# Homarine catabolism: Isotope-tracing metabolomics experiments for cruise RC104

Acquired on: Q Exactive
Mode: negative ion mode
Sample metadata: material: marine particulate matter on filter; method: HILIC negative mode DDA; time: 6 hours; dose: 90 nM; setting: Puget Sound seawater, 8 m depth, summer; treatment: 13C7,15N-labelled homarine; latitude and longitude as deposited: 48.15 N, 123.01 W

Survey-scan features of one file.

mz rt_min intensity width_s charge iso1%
157.0244 24.34 7.5e4 11 - -
395.3714 24.36 9.2e4 9 - -
179.0454 24.36 7.9e4 10 - -
126.0378 24.38 1.1e5 16 - -
484.8381 24.38 1.1e5 7 - -
270.9168 24.38 7.7e4 6 - -
410.8655 24.41 1.1e5 28 - -
92.0492 24.41 8.7e4 12 - -
231.9422 24.42 1.1e5 17 - -
61.9981 24.42 9.2e4 13 - -
315.4011 24.44 9.9e4 12 - -
434.8431 24.44 9.5e4 8 - -
109.9847 24.44 8.4e4 7 - -
590.8016 24.44 7.8e4 12 - -
112.9843 24.44 7.6e4 13 - -
151.0250 24.47 1.1e5 27 - -
198.0513 24.47 1.0e5 7 - -
95.0602 24.47 9.9e4 8 - -
135.0664 24.47 8.8e4 20 - -
357.8839 24.51 1.0e5 8 - -
203.9860 24.51 1.0e5 3 - -
151.0137 24.52 1.1e5 5 - -
178.0249 24.52 1.0e5 12 - -
686.7768 24.53 1.1e5 14 - -
93.0445 24.53 9.8e4 23 - -
825.2265 24.53 9.4e4 19 - -
220.0836 24.54 1.1e5 6 - -
153.0408 24.54 9.2e4 26 - -
162.9207 24.54 8.4e4 24 - -
134.9719 24.56 9.4e4 8 - -
574.8195 24.56 9.1e4 7 - -
416.8989 24.58 1.1e5 9 - -
833.7429 24.58 7.8e4 8 - -
315.9019 24.59 1.0e5 9 - -
122.0428 24.59 8.5e4 9 - -
164.0819 24.60 8.4e4 10 - -
147.0189 24.60 8.1e4 6 - -
169.0245 24.60 7.6e4 5 - -
120.0272 24.62 9.0e4 5 - -
206.0677 24.62 7.5e4 4 - -
101.9819 24.62 6.5e4 10 - -
188.0458 24.63 1.1e5 6 - -
311.9301 24.63 1.1e5 12 - -
125.0708 24.63 9.0e4 9 - -
183.0403 24.63 8.5e4 6 - -
271.9138 24.65 1.1e5 16 - -
159.0401 24.65 1.1e5 19 - -
223.0832 24.65 8.4e4 7 - -
169.9674 24.67 1.1e5 13 - -
80.0241 24.67 9.6e4 9 - -
160.0619 24.67 9.2e4 10 - -
132.0293 24.67 8.4e4 6 - -
124.0028 24.67 8.1e4 8 - -
304.4036 24.68 1.1e5 10 - -
248.9271 24.68 7.6e4 4 - -
420.8769 24.69 1.1e5 11 - -
527.3298 24.71 1.0e5 7 - -
182.9547 24.71 7.5e4 6 - -
185.9705 24.72 9.6e4 10 - -
93.9897 24.72 9.6e4 13 - -
780.7603 24.73 9.9e4 7 - -
219.0882 24.76 1.1e5 22 - -
93.0445 24.76 1.0e5 6 - -
633.7950 24.76 1.0e5 17 - -
693.7609 24.77 1.0e5 5 - -
304.9012 24.77 8.8e4 5 - -
126.0661 24.77 8.7e4 4 - -
216.0885 24.77 8.2e4 8 - -
147.0553 24.77 8.1e4 6 - -
172.0508 24.78 1.0e5 8 - -
162.9976 24.78 7.1e4 8 - -
61.1153 24.81 1.1e5 7 - -
104.0340 24.81 1.1e5 10 - -
621.7956 24.81 1.1e5 5 - -
128.0090 24.81 6.8e4 11 - -
489.8532 24.83 1.1e5 16 - -
302.8904 24.83 9.1e4 5 - -
92.0492 24.83 8.3e4 13 - -
311.9063 24.84 6.9e4 8 - -
727.7779 24.86 7.3e4 7 - -
162.9203 24.86 7.3e4 4 - -
248.9271 24.88 1.1e5 7 - -
61.0364 24.88 9.8e4 6 - -
89.0343 24.88 8.0e4 5 - -
508.8469 24.88 7.4e4 6 - -
142.0399 24.91 9.3e4 6 - -
61.0041 24.91 6.8e4 5 - -
